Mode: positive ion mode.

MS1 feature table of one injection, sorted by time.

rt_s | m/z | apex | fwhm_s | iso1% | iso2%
774 | 158.965 | 3.5e1 | 14 | - | -
774 | 115.966 | 2.9e1 | 10 | - | -
774 | 284.917 | 1.5e1 | 6 | - | -
774 | 101.967 | 6.4e0 | 3 | - | -
775 | 111.520 | 4.7e1 | 24 | - | -
775 | 144.991 | 8.1e0 | 4 | - | -
775 | 184.986 | 4.3e1 | 12 | - | -
775 | 223.986 | 1.6e1 | 6 | - | -
776 | 408.367 | 1.9e1 | 7 | - | -
777 | 143.959 | 4.0e1 | 3 | - | -
777 | 512.438 | 1.1e1 | 6 | - | -
777 | 112.963 | 6.4e0 | 3 | - | -
777 | 385.289 | 2.4e1 | 4 | - | -
777 | 491.277 | 2.1e1 | 4 | - | -
777 | 156.988 | 1.1e1 | 4 | - | -
777 | 659.338 | 8.1e0 | 3 | - | -
778 | 491.270 | 2.0e1 | 4 | - | -
778 | 125.970 | 1.0e1 | 5 | - | -
778 | 140.990 | 3.4e1 | 4 | - | -
778 | 110.017 | 3.2e1 | 6 | - | -
778 | 101.507 | 1.5e1 | 10 | - | -
778 | 394.325 | 7.1e0 | 5 | - | -
779 | 509.284 | 4.5e1 | 12 | - | -
779 | 142.995 | 1.6e1 | 9 | - | -
779 | 158.006 | 1.3e1 | 2 | - | -
779 | 313.912 | 1.3e1 | 6 | - | -
779 | 394.345 | 9.1e0 | 7 | - | -
780 | 113.964 | 3.3e1 | 23 | - | -
780 | 473.261 | 2.1e1 | 5 | - | -
780 | 101.068 | 1.5e1 | 8 | - | -
781 | 186.972 | 2.7e1 | 5 | 19 | -
781 | 531.267 | 1.6e1 | 6 | - | -
781 | 468.391 | 1.1e1 | 3 | - | -
781 | 571.480 | 9.1e0 | 5 | - | -
781 | 429.318 | 2.4e1 | 7 | - | -
781 | 563.196 | 8.6e0 | 3 | - | -
781 | 895.476 | 8.1e0 | 5 | - | -
781 | 228.234 | 8.1e0 | 5 | - | -
782 | 153.961 | 9.9e0 | 4 | - | -
782 | 201.976 | 7.1e0 | 4 | - | -
783 | 223.990 | 1.6e1 | 7 | - | -
783 | 125.968 | 1.2e1 | 4 | - | -
783 | 124.960 | 9.1e0 | 3 | - | -
784 | 549.413 | 1.4e1 | 3 | - | -
784 | 366.372 | 2.0e1 | 10 | - | -
784 | 241.882 | 2.0e1 | 4 | - | -
784 | 165.986 | 1.8e1 | 4 | - | -
784 | 158.005 | 1.3e1 | 4 | - | -
785 | 117.961 | 1.6e1 | 12 | - | -
785 | 156.992 | 1.2e1 | 8 | - | -
785 | 256.918 | 1.0e1 | 5 | - | -
786 | 114.016 | 1.1e1 | 3 | - | -
786 | 184.989 | 5.0e1 | 5 | - | -
786 | 634.461 | 9.1e0 | 4 | - | -
787 | 531.398 | 2.7e1 | 10 | - | -
787 | 101.007 | 9.1e0 | 15 | - | -
787 | 109.518 | 7.1e0 | 5 | - | -
788 | 111.522 | 4.8e1 | 4 | - | -
788 | 145.956 | 1.8e1 | 5 | - | -
788 | 115.967 | 3.3e1 | 6 | - | -
788 | 141.000 | 3.0e1 | 9 | - | -
789 | 125.967 | 1.2e1 | 5 | - | -
789 | 142.996 | 8.6e0 | 3 | - | -
789 | 161.975 | 7.1e0 | 6 | - | -
789 | 101.506 | 1.2e1 | 11 | - | -
790 | 223.991 | 2.0e1 | 4 | - | -
790 | 465.220 | 9.1e0 | 4 | - | -
790 | 243.881 | 3.1e1 | 3 | - | -
790 | 145.953 | 1.9e1 | 5 | - | -
790 | 138.977 | 1.4e1 | 8 | - | -
791 | 140.993 | 3.1e1 | 7 | - | -
791 | 178.992 | 1.2e1 | 4 | - | -
791 | 101.967 | 8.1e0 | 5 | - | -
792 | 144.975 | 8.1e0 | 7 | - | -
792 | 115.962 | 2.9e1 | 4 | - | -
792 | 366.371 | 2.6e1 | 3 | - | -
792 | 102.507 | 8.1e0 | 2 | - | -
792 | 244.887 | 6.1e0 | 4 | - | -
793 | 223.987 | 2.2e1 | 5 | - | -
793 | 873.537 | 6.1e0 | 3 | - | -
793 | 117.965 | 1.2e1 | 3 | - | -
793 | 353.271 | 8.7e0 | 4 | - | -
793 | 114.015 | 7.1e0 | 5 | - | -
794 | 337.276 | 3.0e1 | 3 | - | -
794 | 566.572 | 7.1e0 | 6 | - | -
794 | 158.006 | 1.8e1 | 9 | - | -
795 | 570.440 | 1.6e1 | 4 | - | -
795 | 184.988 | 5.4e1 | 5 | - | -
795 | 142.990 | 2.0e1 | 9 | - | -
795 | 145.956 | 1.9e1 | 5 | - | -
795 | 417.246 | 1.3e1 | 4 | - | -
795 | 183.965 | 7.1e0 | 7 | - | -
796 | 110.020 | 2.8e1 | 5 | - | -
797 | 117.959 | 1.6e1 | 6 | - | -
797 | 112.963 | 8.1e0 | 4 | - | -
797 | 182.965 | 3.5e1 | 7 | - | -
798 | 184.985 | 5.3e1 | 7 | - | -
798 | 115.964 | 3.3e1 | 9 | - | -
798 | 241.883 | 2.1e1 | 4 | - | -
798 | 137.967 | 1.3e1 | 13 | - | -
799 | 337.267 | 3.6e1 | 5 | - | -
799 | 113.511 | 8.4e0 | 5 | - | -
800 | 144.979 | 1.3e1 | 4 | - | -
800 | 335.257 | 7.9e0 | 4 | - | -
801 | 113.015 | 3.2e1 | 58 | - | -
801 | 100.012 | 1.8e1 | 36 | - | -
801 | 101.505 | 1.2e1 | 4 | - | -
801 | 366.374 | 2.0e1 | 3 | - | -
802 | 182.960 | 2.3e1 | 2 | - | -
802 | 157.999 | 1.1e1 | 3 | - | -
802 | 286.898 | 7.1e0 | 3 | - | -
803 | 165.987 | 2.0e1 | 12 | - | -
803 | 154.972 | 1.7e1 | 4 | - | -
803 | 482.406 | 1.4e1 | 4 | - | -
803 | 536.180 | 9.1e0 | 4 | - | -
803 | 158.961 | 3.0e1 | 13 | - | -
803 | 102.509 | 6.7e0 | 6 | - | -
804 | 145.956 | 1.8e1 | 3 | - | -
804 | 128.961 | 1.1e1 | 5 | - | -
804 | 335.264 | 8.1e0 | 6 | - | -
804 | 447.253 | 4.6e1 | 4 | - | -
804 | 140.994 | 3.6e1 | 9 | - | -
804 | 338.283 | 1.4e1 | 4 | - | -
805 | 639.145 | 1.0e1 | 3 | - | -
805 | 130.966 | 9.1e0 | 5 | - | -
805 | 245.883 | 1.6e1 | 4 | - | -
805 | 142.994 | 1.5e1 | 7 | - | -
805 | 482.398 | 1.2e1 | 4 | - | -
805 | 102.127 | 6.1e0 | 4 | - | -
806 | 506.263 | 1.5e1 | 6 | - | -
806 | 271.098 | 1.3e1 | 5 | - | -
806 | 141.963 | 3.1e1 | 5 | - | -
806 | 138.977 | 1.4e1 | 8 | - | -
807 | 184.988 | 5.4e1 | 8 | - | -
807 | 353.266 | 2.1e1 | 7 | - | -
807 | 468.376 | 1.0e1 | 6 | - | -
808 | 100.960 | 1.1e1 | 5 | - | -
808 | 243.884 | 3.4e1 | 12 | - | -
808 | 245.877 | 1.6e1 | 4 | - | -
809 | 141.956 | 2.3e1 | 4 | - | -
809 | 686.109 | 9.1e0 | 4 | - | -
809 | 641.118 | 9.1e0 | 3 | - | -
809 | 125.969 | 9.1e0 | 8 | - | -
809 | 271.596 | 6.1e0 | 3 | - | -
810 | 115.966 | 3.4e1 | 28 | - | -
810 | 141.991 | 2.8e1 | 5 | - | -
810 | 509.273 | 1.4e1 | 4 | - | -
810 | 114.017 | 9.1e0 | 6 | - | -
811 | 965.553 | 1.9e1 | 5 | - | -
811 | 137.966 | 1.1e1 | 10 | - | -
811 | 159.966 | 9.1e0 | 4 | - | -
812 | 101.011 | 1.3e1 | 4 | - | -
812 | 482.415 | 9.1e0 | 5 | - | -
813 | 141.985 | 3.5e1 | 5 | - | -
813 | 101.507 | 1.3e1 | 14 | - | -
814 | 302.979 | 4.6e1 | 4 | - | -
814 | 466.263 | 4.3e1 | 9 | - | -
814 | 182.962 | 3.1e1 | 4 | - | -
814 | 491.272 | 2.2e1 | 4 | - | -
814 | 241.885 | 1.8e1 | 8 | - | -
814 | 338.281 | 1.0e1 | 5 | - | -
814 | 113.518 | 6.1e0 | 4 | - | -
815 | 113.967 | 2.2e1 | 14 | - | -
815 | 641.105 | 9.1e0 | 5 | - | -
815 | 543.198 | 7.1e0 | 4 | - | -
815 | 184.990 | 4.9e1 | 7 | - | -
815 | 145.957 | 1.9e1 | 5 | - | -
816 | 140.991 | 3.6e1 | 4 | - | -
816 | 117.966 | 1.2e1 | 4 | - | -
816 | 684.104 | 8.1e0 | 5 | - | -
817 | 443.337 | 1.4e1 | 4 | - | -
817 | 270.094 | 5.2e1 | 12 | - | -
817 | 241.881 | 2.1e1 | 4 | - | -
817 | 580.214 | 1.6e1 | 7 | - | -
817 | 991.530 | 8.1e0 | 4 | - | -
817 | 343.999 | 6.1e0 | 8 | - | -
818 | 541.185 | 4.8e1 | 9 | - | -
818 | 271.097 | 3.3e1 | 6 | - | -
818 | 506.254 | 3.1e1 | 6 | - | -
818 | 619.093 | 7.7e0 | 5 | - | -
819 | 290.608 | 4.3e1 | 14 | - | -
819 | 304.974 | 2.7e1 | 4 | - | -
819 | 473.268 | 1.7e1 | 3 | - | -
819 | 300.976 | 2.0e1 | 5 | - | -
819 | 511.229 | 1.8e1 | 3 | - | -
819 | 443.325 | 1.5e1 | 5 | - | -
819 | 156.993 | 1.3e1 | 3 | - | -
819 | 100.009 | 1.3e1 | 3 | - | -
819 | 113.960 | 1.0e1 | 4 | - | -
820 | 466.268 | 5.0e1 | 7 | - | -
820 | 538.201 | 1.5e1 | 6 | - | -
820 | 966.545 | 1.9e1 | 5 | - | -
820 | 528.336 | 1.0e1 | 5 | - | -
820 | 540.672 | 7.9e0 | 3 | - | -
821 | 140.997 | 3.6e1 | 16 | - | -
821 | 340.359 | 3.2e1 | 6 | - | -
821 | 271.091 | 2.8e1 | 5 | - | -
821 | 536.173 | 2.5e1 | 8 | - | -
821 | 145.953 | 1.7e1 | 4 | - | -
821 | 448.254 | 3.9e1 | 5 | - | -
